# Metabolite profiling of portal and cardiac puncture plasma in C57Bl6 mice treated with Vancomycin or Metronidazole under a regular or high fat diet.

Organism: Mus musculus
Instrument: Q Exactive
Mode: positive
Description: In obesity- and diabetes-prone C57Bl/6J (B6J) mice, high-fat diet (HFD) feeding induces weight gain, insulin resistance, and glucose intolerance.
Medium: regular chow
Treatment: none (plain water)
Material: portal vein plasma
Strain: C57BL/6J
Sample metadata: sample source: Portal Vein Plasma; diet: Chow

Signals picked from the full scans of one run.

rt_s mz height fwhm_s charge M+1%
205 667.135 2.2e6 14 - -
205 668.142 2.0e6 16 - -
205 774.214 8.2e5 8 1 44
205 697.205 5.4e5 14 1 41
205 670.141 5.1e5 16 - -
205 666.126 5.0e5 22 - -
205 74.351 4.5e5 5 - -
205 674.129 2.6e5 9 - -
206 182.138 1.9e5 17 - -
207 114.091 2.9e5 70 - -
207 165.111 7.3e5 17 1 9
209 669.129 4.7e5 16 - -
210 192.068 1.9e5 11 - -
210 703.134 2.4e5 11 - -
211 299.977 2.1e5 16 - -
212 208.063 6.8e5 11 - -
212 132.065 2.6e5 12 - -
212 114.054 3.0e5 13 - -
213 239.138 2.3e5 11 - -
213 131.056 2.1e5 6 - -
214 211.188 9.6e5 14 - -
215 281.194 2.7e5 20 - -
216 188.066 8.9e5 16 - -
216 100.075 5.6e5 13 - -
216 121.068 1.9e5 12 - -
217 86.096 3.2e5 13 - -
217 157.071 2.1e5 15 - -
217 116.045 2.3e6 10 1 4
217 231.071 1.5e6 16 - -
218 156.039 2.6e5 16 - -
218 181.032 6.4e5 10 1 5
218 131.056 2.5e5 9 - -
219 123.049 2.5e5 3 - -
219 130.049 1.4e6 4 - -
219 199.045 2.7e5 15 - -
220 436.157 4.2e5 18 1 24
220 270.168 4.2e5 13 - -
220 285.092 7.0e5 10 - -
220 123.050 3.9e5 3 - -
220 301.086 2.4e5 10 - -
221 116.045 1.8e6 2 - -
221 130.049 1.7e6 2 - -
221 241.038 7.0e5 12 - -
221 269.097 2.7e5 8 - -
222 123.059 8.1e5 6 - -
222 123.050 5.4e5 3 - -
223 125.059 2.2e5 10 - -
223 226.142 1.2e6 14 1 16
223 116.045 1.1e6 4 - -
223 130.031 3.3e5 10 - -
224 147.076 2.5e6 11 1 6
224 129.065 2.4e6 8 1 6
224 224.040 2.3e6 11 1 7
224 251.076 1.8e6 16 1 11
224 222.024 1.4e6 11 - -
224 162.021 1.4e6 11 - -
224 137.045 1.3e6 17 - -
224 247.091 1.1e6 17 - -
224 256.029 1.1e6 12 - -
224 242.030 1.1e6 12 - -
224 115.050 7.5e5 16 - -
224 216.122 7.1e5 12 1 11
224 124.052 6.6e5 9 - -
224 88.021 4.7e5 11 - -
224 218.137 3.6e5 11 - -
224 369.349 2.2e5 2 1 30
224 88.039 2.0e5 11 - -
224 275.104 3.1e5 15 1 19
224 185.127 5.2e5 11 - -
225 193.087 4.6e5 7 - -
225 158.080 3.2e5 10 - -
225 199.107 3.0e5 11 - -
225 218.101 2.9e5 13 - -
225 316.137 3.4e5 13 - -
225 125.061 1.9e5 10 - -
225 210.113 6.3e5 7 1 8
225 123.050 5.8e5 6 - -
225 209.117 1.9e5 8 - -
226 123.051 6.9e5 3 - -
226 250.986 3.3e5 32 - -
226 200.091 2.0e5 10 - -
226 167.153 1.9e5 2 - -
227 162.075 4.1e5 13 1 9
227 184.046 2.5e5 34 - -
227 263.104 2.0e5 12 - -
227 129.065 2.0e6 4 - -
227 314.086 6.4e5 8 1 6
227 313.089 3.6e5 6 - -
227 190.070 5.9e5 12 - -
227 123.051 4.1e5 3 - -
228 238.142 3.8e5 11 - -
228 172.059 3.6e5 13 - -
228 123.060 4.4e5 2 - -
228 154.043 3.0e5 12 - -
229 209.137 1.3e6 15 - -
229 89.059 2.6e5 22 - -
229 90.054 2.4e5 12 - -
229 132.065 4.3e5 11 - -
230 230.101 6.7e5 14 - -
230 302.121 6.6e5 16 - -
230 133.085 3.1e5 20 - -
230 123.051 2.4e5 2 - -
233 168.122 7.0e5 16 1 9
233 369.349 2.3e5 2 1 22
235 152.099 2.5e5 15 - -
236 86.060 3.1e5 9 - -
237 477.355 2.1e5 13 - -
238 498.285 3.3e5 12 - -
238 448.836 1.9e5 11 - -
238 250.105 1.9e5 2 - -
240 139.049 1.5e6 9 1 7
240 340.045 9.9e5 19 - -
240 267.178 7.5e5 13 - -
240 250.086 6.1e5 2 - -
240 231.115 5.9e5 164 - -
240 179.040 3.6e5 16 - -
240 177.043 3.5e5 17 - -
240 480.275 3.0e5 13 - -
240 448.334 2.9e5 15 - -
241 146.059 2.8e5 8 - -
241 283.048 2.7e5 20 - -
241 285.045 4.3e5 21 - -
242 287.042 2.8e5 18 - -
242 121.039 6.3e5 9 - -
242 250.105 2.6e5 4 - -
242 251.126 2.0e5 5 - -
242 336.051 6.2e5 20 - -
242 462.194 3.8e5 6 - -
242 316.084 2.9e5 5 - -
243 342.042 3.8e5 21 - -
243 503.048 2.1e5 22 - -
243 120.044 2.0e5 6 - -
243 338.048 1.2e6 21 - -
243 219.075 6.9e5 48 - -
243 354.064 5.2e5 10 1 13
243 180.086 2.7e5 3 - -
243 163.059 2.5e5 3 - -
243 719.052 2.2e5 21 - -
244 446.051 8.3e5 20 - -
244 212.112 7.4e5 2 - -
244 448.048 4.9e5 20 - -
244 189.061 4.2e5 5 - -
244 145.049 4.0e5 3 - -
244 284.205 3.5e5 14 - -
244 450.045 2.0e5 17 - -
244 134.059 2.0e5 6 - -
244 495.060 1.9e5 13 - -
244 85.028 1.9e5 3 - -
244 136.061 1.5e6 11 1 6
244 251.089 9.0e5 10 - -
244 190.106 5.0e5 5 - -
244 178.052 4.9e5 3 - -
244 505.864 3.6e5 3 - -
244 202.106 3.5e5 5 - -
244 284.052 3.5e5 11 - -
244 104.045 3.3e5 3 - -
244 664.192 3.2e5 5 1 40
244 153.090 2.6e5 5 - -
244 228.194 2.3e5 16 - -
244 169.085 2.2e5 8 - -
244 138.090 2.1e5 9 - -
244 147.050 1.9e5 6 - -
244 107.052 1.8e5 12 - -
244 130.049 1.5e6 7 1 6
244 116.070 6.8e5 7 - -
244 146.055 3.7e5 3 - -
244 503.865 4.8e5 3 - -
244 171.101 4.1e5 5 - -
244 717.194 3.8e5 5 1 45
244 302.062 2.4e5 5 - -
244 138.054 2.2e5 6 - -
244 115.045 2.0e5 2 - -
245 183.075 2.5e5 9 - -
245 652.148 3.8e5 10 1 50
245 252.097 3.1e5 10 - -
245 327.137 2.8e5 9 - -
245 616.171 2.2e6 11 - -
245 116.053 2.0e6 2 - -
245 669.175 2.0e6 10 1 40
245 194.047 1.7e6 6 1 6
245 679.121 1.3e6 7 1 39
245 188.073 9.1e5 13 - -
245 697.205 9.1e5 5 1 46
245 147.076 8.3e5 10 - -
245 667.135 7.9e5 11 - -
245 223.987 3.8e5 53 - -
245 632.166 2.9e5 9 1 53
245 685.168 2.5e5 7 - -
245 467.149 2.4e5 5 - -
245 239.104 2.2e5 3 - -
245 174.050 2.0e5 9 - -
246 214.179 4.2e5 9 - -
246 682.121 3.0e5 8 1 44
246 666.127 2.2e5 10 - -
246 618.177 2.0e5 10 - -
246 232.189 3.3e5 9 - -
246 133.053 2.3e5 8 - -
246 654.125 1.9e5 9 - -
247 133.054 5.4e5 5 - -
247 115.045 3.6e5 3 - -
